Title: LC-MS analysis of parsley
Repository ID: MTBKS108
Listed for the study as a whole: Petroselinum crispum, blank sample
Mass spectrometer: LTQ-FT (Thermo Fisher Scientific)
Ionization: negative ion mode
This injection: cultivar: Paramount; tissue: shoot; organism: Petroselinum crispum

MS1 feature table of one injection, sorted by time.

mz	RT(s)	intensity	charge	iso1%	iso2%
859.1788	2286	2.9e4	1	38	-
873.3975	2286	2.5e4	1	47	-
561.1250	2288	3.3e4	1	29	-
613.2139	2288	2.6e4	1	30	-
1088.2410	2290	1.1e5	2	99	-
725.6574	2290	9.5e4	1	17	-
809.1187	2290	2.5e4	-	-	-
363.1660	2291	9.5e4	1	17	-
1089.3325	2291	7.5e4	1	51	16
725.1367	2291	5.8e4	-	-	-
1263.3665	2291	4.0e4	1	58	31
725.1805	2291	3.5e4	-	-	-
1191.4013	2291	3.2e4	1	60	-
1033.2676	2293	5.1e4	1	40	11
614.1965	2293	2.5e4	-	-	-
949.2091	2295	6.4e4	1	49	-
699.2505	2297	7.1e4	1	29	-
803.3919	2297	6.2e4	1	42	-
1053.2756	2297	4.9e4	1	48	-
315.1083	2297	3.9e4	1	17	-
1223.3909	2297	3.7e4	-	-	-
483.2085	2299	6.8e4	1	23	-
223.0447	2299	6.1e4	1	12	-
775.3605	2299	4.1e4	1	37	-
825.3399	2299	3.5e4	1	43	-
485.2153	2299	2.7e4	1	25	-
923.4349	2299	2.3e4	-	-	-
695.1463	2301	1.2e5	1	36	-
937.4501	2301	6.5e4	1	52	17
651.1567	2301	3.8e4	1	31	-
573.2402	2301	2.7e4	-	-	-
1135.3754	2301	2.6e4	1	76	-
747.3276	2302	7.1e4	1	32	-
335.1348	2302	4.9e4	1	15	-
687.2702	2302	4.5e4	1	33	-
947.4350	2302	3.9e4	1	49	-
469.1352	2302	2.5e4	-	-	-
463.2187	2302	2.3e4	-	-	-
791.3347	2304	3.5e4	1	54	-
543.1357	2304	2.3e4	-	-	-
731.2600	2304	2.2e4	1	40	-
531.1542	2305	5.5e4	1	22	-
565.2502	2305	5.4e4	-	-	-
477.1614	2305	4.2e4	1	27	-
307.1021	2307	1.0e5	1	13	-
635.2182	2307	4.3e4	1	28	-
695.3117	2307	2.6e4	1	36	-
493.1563	2307	2.4e4	-	-	-
715.3179	2309	4.0e4	1	47	-
721.2754	2309	3.9e4	1	34	-
223.0447	2311	8.9e4	1	9	-
655.2244	2311	6.8e4	1	36	-
551.1608	2311	5.5e4	1	30	-
591.1930	2311	5.1e4	-	-	-
659.2915	2312	8.7e4	1	32	-
563.2345	2312	3.2e4	1	20	-
487.0184	2312	2.6e4	-	-	-
563.1618	2312	2.5e4	-	-	-
489.0152	2312	2.3e4	-	-	-
1127.3269	2314	7.0e4	1	52	20
739.3029	2316	4.5e4	1	33	-
845.2147	2318	4.6e4	1	40	-
635.2395	2318	3.9e4	1	37	-
817.2188	2318	3.5e4	1	45	-
411.1871	2320	1.1e5	1	18	-
631.2243	2320	2.3e4	-	-	-
909.4189	2322	3.3e4	1	48	-
609.2388	2325	8.4e4	1	27	-
355.1034	2325	5.3e4	-	-	-
413.1287	2325	2.5e4	-	-	-
713.3024	2325	2.5e4	-	-	-
885.3967	2327	4.5e4	1	45	-
605.2288	2327	3.4e4	1	27	-
881.3865	2327	2.9e4	-	-	-
614.2048	2327	2.2e4	-	-	-
889.3922	2329	3.8e4	1	41	68
498.2274	2331	1.2e5	-	-	-
448.1826	2331	6.7e4	1	23	-
519.2086	2331	4.7e4	1	34	-
823.3605	2331	3.6e4	1	39	-
437.1664	2331	3.2e4	1	26	-
815.2043	2331	3.1e4	1	36	-
995.4558	2331	2.8e4	-	-	-
693.2957	2333	1.2e5	1	31	11
385.1867	2333	7.2e4	1	25	-
893.4024	2333	7.0e4	1	46	15
487.1457	2333	5.0e4	1	24	-
959.4345	2333	4.4e4	1	58	-
689.2860	2333	4.2e4	1	25	19
913.3195	2333	3.4e4	1	38	-
421.1634	2333	3.4e4	1	30	38
869.3663	2333	2.7e4	1	38	-
813.3762	2333	2.7e4	1	55	-
507.2002	2333	2.3e4	-	-	-
461.2028	2335	7.4e4	1	19	-
917.3296	2335	5.9e4	1	43	-
817.3864	2335	2.3e4	1	33	-
1194.3831	2335	2.2e4	-	-	-
707.3131	2338	9.6e4	1	41	10
1157.3591	2338	3.9e4	1	81	32
